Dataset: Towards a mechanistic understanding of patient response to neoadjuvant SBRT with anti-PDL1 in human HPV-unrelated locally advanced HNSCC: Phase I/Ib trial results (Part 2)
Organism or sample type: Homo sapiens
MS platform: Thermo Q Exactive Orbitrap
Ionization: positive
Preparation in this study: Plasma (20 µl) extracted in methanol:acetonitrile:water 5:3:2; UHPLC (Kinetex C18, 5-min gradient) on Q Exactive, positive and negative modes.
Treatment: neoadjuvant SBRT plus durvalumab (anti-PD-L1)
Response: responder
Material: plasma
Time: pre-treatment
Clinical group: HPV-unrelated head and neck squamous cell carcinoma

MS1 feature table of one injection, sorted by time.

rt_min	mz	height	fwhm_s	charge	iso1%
1.46	181.033	3.0e4	5	-	-
1.47	522.840	3.3e4	7	-	-
1.48	583.819	3.0e4	3	-	-
1.48	104.107	2.4e5	14	-	-
1.48	539.867	2.3e5	7	-	-
1.48	148.039	1.7e5	8	-	-
1.48	143.118	8.8e4	16	-	-
1.48	300.946	6.3e4	7	-	-
1.48	148.097	5.6e4	5	-	-
1.48	118.050	3.3e4	17	-	-
1.48	157.097	2.9e4	2	-	-
1.48	176.128	2.8e4	7	-	-
1.48	185.117	2.7e4	7	-	-
1.48	101.010	2.2e4	3	-	-
1.48	211.131	2.1e4	7	-	-
1.49	634.811	2.1e5	13	-	-
1.49	189.066	1.2e5	9	-	-
1.49	187.050	9.4e4	10	-	-
1.49	643.734	6.7e4	7	-	-
1.49	585.816	5.2e4	8	-	-
1.49	120.102	5.1e4	6	-	-
1.49	319.941	4.7e4	9	-	-
1.49	159.055	4.6e4	6	-	-
1.49	172.169	3.3e4	2	-	-
1.49	363.975	3.3e4	7	-	-
1.49	148.062	3.3e4	6	-	-
1.49	378.377	3.1e4	4	-	-
1.49	468.852	2.9e4	5	-	-
1.49	205.061	2.9e4	8	-	-
1.49	94.065	2.7e4	7	-	-
1.49	117.080	2.6e4	1	-	-
1.49	137.132	2.5e4	3	-	-
1.49	356.863	2.5e4	3	-	-
1.49	113.107	2.0e4	3	-	-
1.49	155.800	1.9e4	4	-	-
1.49	655.801	1.6e5	10	-	-
1.49	673.811	7.2e4	9	-	-
1.49	117.102	6.6e4	15	-	-
1.49	369.351	4.6e4	6	-	-
1.49	647.797	4.5e4	10	-	-
